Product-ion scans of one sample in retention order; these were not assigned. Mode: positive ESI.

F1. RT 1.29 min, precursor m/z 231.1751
69.077:102 70.072:176 71.075:11 72.087:65 84.051:33 86.103:999 87.106:37 116.077:24 118.093:26

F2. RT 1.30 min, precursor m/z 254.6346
70.073:81 84.051:61 84.089:61 86.104:50 110.077:343 111.075:40 112.092:35 120.087:292 125.076:198 129.107:57 130.069:35 166.091:51 167.124:298 168.126:39 194.133:124 195.118:999 196.121:91 227.121:46

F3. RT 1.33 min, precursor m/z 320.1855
84.052:155 84.087:60 86.103:740 87.063:52 102.062:128 110.077:104 128.113:124 130.055:60 132.086:79 132.107:104 141.072:132 143.124:95 156.109:51 159.089:84 173.133:999 174.140:75 189.127:55 201.128:105

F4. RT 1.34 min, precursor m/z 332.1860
70.071:48 84.051:217 86.103:999 87.107:58 90.061:148 102.062:133 130.056:49 155.086:185 159.097:51 183.118:57 185.170:59 187.151:122 197.135:142 200.107:83 201.092:692 202.097:69 215.143:291 243.140:60

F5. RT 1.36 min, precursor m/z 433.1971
86.103:340 110.078:67 127.056:133 130.055:60 146.066:182 148.065:145 157.103:67 159.097:72 173.061:85 183.118:101 185.097:81 188.076:999 189.078:114 201.129:157 205.102:184 235.099:60 261.149:133 332.149:124

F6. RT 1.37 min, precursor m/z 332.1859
84.051:246 86.103:999 90.061:175 102.062:161 155.087:123 157.072:45 158.066:49 183.083:52 183.117:52 185.172:53 187.148:64 197.132:91 200.109:65 201.092:758 202.095:54 215.144:304 219.105:48 243.140:54

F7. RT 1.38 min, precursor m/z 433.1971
86.103:290 127.056:97 130.056:73 144.085:69 145.066:90 146.065:223 148.066:153 173.060:66 183.119:91 185.096:80 188.076:999 189.079:110 201.129:157 205.102:227 231.175:85 235.097:84 240.140:67 332.149:122

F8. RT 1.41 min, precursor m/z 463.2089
84.051:34 86.103:688 87.106:31 102.061:51 118.091:33 127.094:45 181.065:37 185.169:38 199.077:30 215.144:30 217.087:245 218.091:39 219.140:58 229.158:96 230.163:73 231.176:999 232.178:144 245.083:198

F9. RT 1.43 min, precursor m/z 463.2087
86.103:771 87.106:65 102.060:61 118.091:43 127.092:62 175.095:56 185.170:42 201.128:39 215.142:44 217.087:333 218.092:49 219.139:59 229.159:117 230.163:91 231.175:999 232.179:113 245.082:254 246.085:60

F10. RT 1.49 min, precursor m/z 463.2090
84.051:131 86.103:937 102.061:320 127.091:280 134.050:176 175.095:198 181.102:160 182.050:178 183.117:132 188.077:169 199.078:200 201.131:268 217.088:943 218.093:147 229.156:158 231.174:999 245.081:919 399.224:150

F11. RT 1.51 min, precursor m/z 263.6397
70.073:44 83.067:49 84.051:265 84.088:40 86.102:181 93.051:40 110.077:999 111.080:62 130.092:44 143.123:50 156.081:52 157.140:56 166.069:43 178.140:27 181.115:32 209.108:45 227.119:147 244.170:52

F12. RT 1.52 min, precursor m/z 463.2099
86.103:629 102.062:366 110.078:171 130.056:182 175.093:188 181.103:307 188.076:121 199.076:143 201.128:196 215.145:187 217.087:999 219.137:243 231.177:539 245.082:811 246.086:195 294.183:131 308.160:119 399.227:133

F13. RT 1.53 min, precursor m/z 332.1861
70.072:36 84.051:264 86.103:999 87.106:71 90.062:180 102.061:228 155.087:231 170.122:41 183.082:52 183.119:43 185.170:35 187.149:43 197.136:55 201.092:976 202.096:80 215.144:338 219.103:43 243.138:59

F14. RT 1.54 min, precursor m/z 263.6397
70.072:44 83.067:50 84.051:198 86.103:174 87.105:29 93.051:40 110.077:999 111.079:39 130.093:40 141.073:29 143.124:68 147.118:46 157.138:54 166.066:29 181.113:31 209.110:42 227.118:174 244.172:78

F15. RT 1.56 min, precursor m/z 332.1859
69.077:36 70.073:31 84.051:203 86.103:999 87.107:58 90.061:182 102.061:221 130.054:30 155.087:242 159.096:48 183.083:37 183.154:24 200.107:27 201.092:839 202.095:61 215.144:307 219.105:50 243.139:54

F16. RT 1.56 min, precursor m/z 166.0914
77.044:45 91.062:81 93.077:117 95.055:61 102.052:36 103.061:733 104.065:48 105.052:78 120.087:999

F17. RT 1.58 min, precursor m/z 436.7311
70.071:137 86.103:493 102.060:142 110.077:884 129.106:188 136.081:559 156.082:533 157.140:336 185.134:107 188.075:284 189.078:240 195.084:87 203.107:999 207.118:196 216.137:87 235.122:208 253.134:203 322.192:177

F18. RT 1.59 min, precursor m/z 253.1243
83.067:23 103.061:62 110.077:186 120.086:999 121.090:34 125.076:58 131.054:36 144.083:24 146.068:21 149.063:25 166.093:128 167.095:30 195.118:97 207.114:28

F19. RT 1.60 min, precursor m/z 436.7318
70.072:184 86.104:640 102.061:311 110.077:992 129.107:373 130.054:128 136.082:726 156.082:999 157.138:488 188.074:320 189.080:289 195.079:147 203.107:971 207.117:184 216.138:125 235.123:390 253.132:127 322.191:166

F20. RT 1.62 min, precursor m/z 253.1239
70.073:37 84.051:44 84.088:44 86.102:23 103.060:78 107.053:40 110.076:118 111.079:26 120.086:999 121.091:50 130.070:27 131.054:38 149.066:37 162.102:23 166.092:215 167.124:24 195.118:92 207.121:24

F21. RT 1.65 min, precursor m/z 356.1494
70.072:183 84.051:301 84.088:370 86.104:109 102.061:131 129.108:999 130.055:139 130.093:162 141.109:186 147.118:141 148.067:127 169.104:89 173.097:100 181.103:648 209.097:222 240.135:114 244.137:123 245.118:122

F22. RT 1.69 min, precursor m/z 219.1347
70.072:108 83.067:133 84.086:55 86.102:109 110.078:999 120.085:193 140.005:59 156.082:161 166.065:65 178.140:116

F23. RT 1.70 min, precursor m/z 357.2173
70.074:136 72.088:74 84.051:132 84.088:241 86.103:230 110.077:117 129.109:999 130.055:65 130.111:100 141.108:197 148.065:140 181.102:206 185.170:68 209.099:100 211.112:210 240.140:138 244.134:86 357.221:132

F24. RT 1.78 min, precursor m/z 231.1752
70.073:272 72.088:993 73.091:70 84.051:871 84.087:82 85.051:117 86.103:999 87.107:55 110.078:135 113.114:209 114.117:170 116.077:296 118.092:112 138.096:69 139.097:58 141.107:112 142.111:234 183.115:77

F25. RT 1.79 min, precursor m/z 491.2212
70.072:92 101.029:61 153.070:43 154.057:83 164.040:78 171.082:195 176.041:48 181.065:36 182.051:653 183.054:91 183.155:103 199.077:77 221.063:41 229.160:999 230.163:155 246.048:87 263.076:154 427.223:78

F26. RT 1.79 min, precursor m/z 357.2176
84.051:61 84.087:234 86.103:108 129.108:999 130.056:59 130.111:62 139.092:49 147.082:46 181.102:93 185.171:62 195.116:55 211.116:83 222.129:55 223.112:45 240.139:249 244.133:58 258.151:126 357.218:92

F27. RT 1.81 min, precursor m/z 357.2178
70.072:51 84.052:64 84.087:261 86.104:95 129.108:999 130.057:69 130.110:51 139.093:67 147.118:55 181.102:92 195.118:69 222.128:73 240.139:199 244.134:84 246.187:50 256.169:46 258.151:109 357.218:92

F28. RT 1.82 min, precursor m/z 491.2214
70.072:67 102.062:54 136.043:47 154.055:69 164.040:67 171.081:227 176.044:62 181.066:45 182.050:606 183.052:98 183.156:70 199.076:68 221.067:44 229.160:999 230.163:146 246.048:99 263.074:115 427.221:63

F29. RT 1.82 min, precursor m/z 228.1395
70.072:71 72.089:72 84.051:261 85.046:291 86.102:168 93.050:37 96.086:66 110.077:290 113.038:78 113.113:558 116.076:79 120.087:41 141.108:999 142.108:45 169.102:78 181.102:56 183.119:40 211.113:152

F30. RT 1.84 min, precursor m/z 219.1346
70.075:30 82.060:31 83.065:42 86.103:61 93.050:80 103.059:47 110.077:999 111.080:83 116.076:27 120.087:316 138.072:28 156.082:38 166.067:98 178.139:107 190.141:61

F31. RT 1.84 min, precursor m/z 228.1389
70.071:86 72.088:137 84.051:331 84.087:56 85.046:253 86.103:196 96.086:177 110.077:251 113.040:76 113.114:577 116.076:147 124.081:51 125.078:49 141.108:999 166.067:53 169.103:141 183.118:76 211.113:175

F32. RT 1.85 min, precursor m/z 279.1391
70.072:64 84.053:63 84.087:65 91.060:108 110.078:155 116.077:253 119.056:178 120.086:341 129.107:106 130.073:65 136.081:999 137.085:72 146.067:51 156.084:56 157.085:46 158.017:53 175.093:77 200.074:42

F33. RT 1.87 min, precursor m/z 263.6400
70.073:21 83.067:40 84.051:231 86.103:97 93.051:39 102.060:28 110.077:999 111.080:53 138.073:20 141.073:29 143.124:77 156.083:22 166.066:37 181.113:31 209.109:44 227.119:181 234.128:22 245.141:20

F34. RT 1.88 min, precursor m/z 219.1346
81.051:44 82.057:58 83.067:113 84.089:49 86.103:102 93.051:59 95.066:40 103.061:57 110.077:999 120.086:328 138.071:58 166.066:96 178.140:109 190.138:69

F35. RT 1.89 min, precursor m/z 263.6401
83.067:37 84.051:233 86.103:109 93.051:39 95.067:21 110.077:999 111.080:69 141.071:30 143.124:67 156.083:38 166.067:42 181.114:22 209.109:35 227.119:167 234.129:25 244.169:24 245.145:26 251.153:25

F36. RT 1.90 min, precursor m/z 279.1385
70.073:75 84.052:62 84.088:118 91.060:214 107.058:65 109.071:59 110.077:310 116.077:352 119.056:260 120.086:559 129.106:85 136.081:999 137.087:79 140.007:65 146.065:103 156.082:141 167.089:52 200.077:61

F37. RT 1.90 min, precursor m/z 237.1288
70.073:44 72.088:43 84.087:101 103.061:68 110.077:142 120.087:999 121.092:50 131.058:49 132.050:65 146.066:142 149.064:51 166.091:127

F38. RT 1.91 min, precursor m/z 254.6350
70.072:127 83.067:52 84.050:253 84.088:165 86.103:113 93.050:48 95.065:47 110.078:999 120.088:83 125.076:63 156.081:51 167.124:49 195.119:202 209.114:48 227.119:168

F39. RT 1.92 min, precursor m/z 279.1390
70.071:100 84.087:76 86.101:53 91.061:169 107.056:40 110.079:190 116.076:296 118.073:67 119.054:138 120.086:320 129.108:76 136.081:999 137.087:46 149.066:44 156.081:102 158.019:56 166.094:39 200.077:67

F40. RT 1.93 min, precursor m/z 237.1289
70.073:43 84.088:92 103.059:131 110.077:125 120.087:999 121.089:57 129.111:67 131.056:70 132.052:44 146.065:160 149.067:51 166.091:278

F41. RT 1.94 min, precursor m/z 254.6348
70.074:99 83.061:49 84.051:279 84.088:192 86.102:116 93.050:77 110.077:999 111.082:80 120.089:110 129.108:55 141.073:49 143.121:70 156.082:102 166.067:52 167.126:114 195.119:78 209.108:52 227.119:200

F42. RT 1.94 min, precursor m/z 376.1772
84.052:529 86.103:649 102.061:693 110.077:293 132.109:482 139.056:247 141.108:231 181.066:999 182.050:261 183.117:327 197.134:257 199.077:601 201.128:761 212.097:263 217.087:843 227.071:317 233.133:278 247.134:322

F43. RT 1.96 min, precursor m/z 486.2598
70.072:138 86.103:217 129.107:216 131.122:155 136.080:135 147.080:117 147.118:199 171.082:254 179.124:702 180.123:193 182.050:484 207.118:334 229.159:807 242.157:104 245.118:999 246.119:97 263.078:116 486.264:119

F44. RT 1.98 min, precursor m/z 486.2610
70.072:135 86.103:264 110.077:126 129.108:437 131.122:134 147.117:131 171.083:229 179.123:555 182.050:555 203.107:127 207.119:224 208.104:151 225.129:133 229.160:619 242.156:122 245.118:999 262.147:143 486.264:146

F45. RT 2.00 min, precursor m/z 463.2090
84.051:101 86.103:533 102.062:387 110.079:70 118.091:71 130.056:135 148.066:76 172.067:84 182.050:182 188.075:93 199.080:148 201.128:86 215.145:129 217.086:999 218.089:79 219.139:267 245.082:781 246.085:95

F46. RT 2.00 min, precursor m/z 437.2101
70.073:142 86.103:89 102.062:69 110.077:157 129.108:73 136.081:643 137.085:72 146.065:35 156.082:253 157.138:85 188.075:103 189.081:96 197.135:40 203.108:999 204.112:83 207.118:182 208.121:41 227.117:49

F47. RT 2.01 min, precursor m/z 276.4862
70.072:150 84.052:146 84.088:111 86.104:95 91.061:134 103.063:53 110.077:461 116.077:137 119.055:212 120.087:106 129.108:240 136.081:999 156.083:323 173.134:128

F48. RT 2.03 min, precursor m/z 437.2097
70.073:162 86.103:80 102.061:73 110.078:153 129.107:42 130.055:37 136.081:705 137.083:82 156.083:246 157.139:57 188.075:107 189.079:79 203.108:999 204.110:126 207.119:180 208.121:62 227.112:38 231.175:33

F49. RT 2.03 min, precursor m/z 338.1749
70.073:211 84.052:616 84.088:137 86.102:313 102.061:481 110.077:229 112.093:314 130.057:723 148.065:434 157.113:230 199.112:375 227.107:144 241.086:157 241.135:686 258.161:999 269.131:249 286.156:879 287.165:140

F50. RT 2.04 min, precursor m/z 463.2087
84.050:64 86.103:412 102.061:232 130.056:88 154.057:57 172.066:85 182.049:98 188.076:74 197.135:58 199.077:118 201.129:75 215.143:63 217.087:999 218.088:62 219.140:270 245.082:857 246.085:105 312.157:72

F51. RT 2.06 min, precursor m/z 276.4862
70.073:171 84.051:98 84.085:111 86.102:76 91.062:234 93.054:59 107.057:79 110.077:583 116.076:213 119.056:248 120.088:136 128.113:109 129.108:215 136.081:999 156.083:426 157.085:78 159.097:70 173.132:86

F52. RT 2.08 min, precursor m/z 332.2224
72.087:198 84.052:193 84.088:60 86.103:999 102.061:134 120.070:165 127.094:68 129.110:105 130.072:54 138.098:49 155.087:72 159.095:66 183.117:169 185.170:406 187.114:56 187.151:79 201.132:53 219.137:109

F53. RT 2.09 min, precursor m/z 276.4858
70.073:97 83.067:47 84.050:106 84.089:104 86.103:129 91.061:209 110.077:587 116.077:239 119.055:178 120.086:144 128.113:80 129.108:261 130.111:40 136.081:999 137.087:57 156.083:358 173.133:91 226.124:50

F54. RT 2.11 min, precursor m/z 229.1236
70.072:169 72.088:538 84.051:999 84.087:90 85.050:53 86.103:612 110.081:74 110.106:72 113.040:91 113.113:91 116.076:415 118.092:185 138.098:189 141.107:215 155.122:66 183.118:238 211.116:84

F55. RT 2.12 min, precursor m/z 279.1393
70.073:57 84.051:38 84.086:50 86.104:27 91.061:155 107.055:22 110.077:173 116.077:247 119.056:189 120.088:185 129.108:61 130.070:21 136.081:999 137.085:102 156.082:52 166.091:23 175.093:27 200.075:38

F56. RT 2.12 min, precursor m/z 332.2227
72.088:235 84.052:51 86.103:999 87.106:52 102.061:123 120.072:83 127.094:37 151.130:39 155.087:58 155.123:41 159.095:53 166.053:36 183.118:173 185.171:456 197.135:57 201.127:67 213.167:69 219.138:128

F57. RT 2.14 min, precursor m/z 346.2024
70.072:93 72.088:377 84.051:249 86.103:90 102.061:325 118.092:130 138.098:231 155.123:89 156.107:259 183.118:999 184.119:92 199.114:157 201.129:987 202.132:67 211.112:75 216.104:69 229.123:150 234.151:81

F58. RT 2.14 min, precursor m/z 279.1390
70.072:88 84.048:20 84.088:68 91.061:166 110.078:173 116.077:188 118.070:27 119.055:170 120.086:162 129.108:53 136.082:999 137.083:68 147.052:20 156.083:68 166.090:18 173.135:23 175.093:28 200.077:21

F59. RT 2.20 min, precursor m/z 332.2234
72.088:162 84.053:35 84.087:33 86.103:999 102.062:64 110.078:52 120.072:91 127.091:34 130.055:58 183.118:92 185.171:519 186.173:41 187.150:49 188.076:28 197.131:31 201.130:73 213.165:78 219.141:123

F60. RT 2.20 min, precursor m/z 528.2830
86.104:113 110.078:786 111.080:65 156.083:65 181.114:52 187.077:111 209.109:135 227.119:999 228.122:98 244.172:74 341.224:118 391.215:92 397.226:54 409.226:127 437.219:127 508.258:162 509.263:47 526.267:427

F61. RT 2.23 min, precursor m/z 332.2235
72.088:220 74.066:37 84.051:65 86.103:999 87.106:45 102.061:51 110.076:38 120.072:110 129.108:40 130.057:41 183.118:95 185.171:679 186.174:46 187.151:47 197.134:30 201.130:63 213.165:75 219.140:141

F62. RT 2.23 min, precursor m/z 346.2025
72.088:250 84.051:183 84.088:50 86.103:95 102.061:310 118.093:87 129.109:63 132.109:40 138.098:154 155.124:73 156.108:239 183.118:790 184.121:65 199.113:34 201.129:999 202.132:52 217.158:71 229.124:76

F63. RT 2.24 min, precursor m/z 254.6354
70.073:55 83.066:57 84.052:224 84.086:45 86.104:98 93.051:53 110.078:999 111.080:97 120.088:93 129.109:31 141.070:23 156.082:52 166.066:51 178.141:37 209.107:26 227.120:125 233.146:24 234.129:28

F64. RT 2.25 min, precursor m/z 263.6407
83.067:36 84.051:245 86.103:96 93.051:41 95.067:20 102.062:25 110.078:999 111.080:62 141.072:20 143.124:74 156.083:41 166.067:45 178.140:21 181.114:29 209.109:59 227.120:203 234.130:21 245.145:20

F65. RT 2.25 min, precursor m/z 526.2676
86.104:128 110.078:891 111.080:59 156.083:75 187.077:105 209.109:136 227.120:999 228.122:125 244.172:53 341.223:93 391.214:84 397.226:56 409.225:96 419.209:57 437.220:148 508.257:198 509.261:60 526.268:445

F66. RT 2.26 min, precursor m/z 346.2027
70.074:46 72.088:273 84.052:249 86.104:92 102.061:339 118.092:94 129.107:48 138.098:201 155.124:86 156.107:243 157.108:59 183.119:834 184.120:83 189.092:51 201.129:999 202.132:78 217.160:58 229.123:72

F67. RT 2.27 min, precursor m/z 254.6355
83.067:51 84.051:256 86.102:106 93.052:46 96.051:20 110.078:999 111.080:86 120.087:78 129.107:21 141.072:36 143.124:67 156.081:31 166.068:47 195.118:26 209.108:44 227.119:130 228.123:25 234.128:36

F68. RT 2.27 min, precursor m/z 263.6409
83.068:38 84.051:247 86.103:104 93.051:49 102.062:23 110.078:999 111.080:58 138.073:21 141.072:20 143.124:70 156.083:36 166.067:45 178.140:20 181.114:34 209.109:57 227.120:185 245.146:26 251.156:19

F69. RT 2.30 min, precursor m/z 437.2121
70.073:148 86.104:75 102.062:25 110.078:318 130.095:24 136.082:690 137.085:68 146.067:27 156.083:550 157.087:34 185.098:31 188.078:130 189.080:92 203.109:999 204.113:91 205.109:23 207.119:208 391.213:30

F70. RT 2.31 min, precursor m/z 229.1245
70.073:161 72.087:461 84.051:999 84.086:84 85.047:71 86.103:354 110.078:498 113.114:153 116.076:719 118.094:116 130.060:63 138.098:119 140.077:54 141.109:219 155.124:68 183.117:218 211.111:59

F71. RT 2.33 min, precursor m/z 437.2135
70.073:116 86.104:142 110.078:467 111.080:51 136.082:714 137.086:78 146.066:49 156.083:817 157.086:80 188.077:152 189.080:91 203.109:999 204.113:117 205.106:42 207.119:219 230.121:32 391.217:38 437.220:295

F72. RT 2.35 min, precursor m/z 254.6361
83.067:72 84.052:259 86.103:100 93.052:58 95.068:34 110.078:999 111.081:58 120.087:75 141.073:28 143.125:69 148.120:35 156.084:37 166.068:56 178.140:28 181.114:27 209.111:36 223.162:23 227.121:128

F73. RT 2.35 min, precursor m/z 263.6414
83.068:36 84.052:233 86.104:106 93.052:46 102.062:27 110.078:999 111.081:56 138.073:22 141.072:23 143.125:76 156.083:37 166.068:41 178.140:19 181.115:32 209.110:54 227.120:179 245.147:21 251.156:22

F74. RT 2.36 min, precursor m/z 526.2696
86.103:107 110.078:830 111.081:55 156.084:74 187.078:108 209.110:134 227.120:999 228.123:123 244.172:49 341.225:87 391.216:87 397.227:51 409.227:112 419.211:54 437.221:141 508.259:167 509.263:53 526.270:424

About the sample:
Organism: Staphylococcus aureus
Acquired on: maXis
Preparation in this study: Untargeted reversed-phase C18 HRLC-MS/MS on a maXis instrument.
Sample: medium: RPMI; method: RP-C18 untargeted LC-MS/MS, maXis
Title: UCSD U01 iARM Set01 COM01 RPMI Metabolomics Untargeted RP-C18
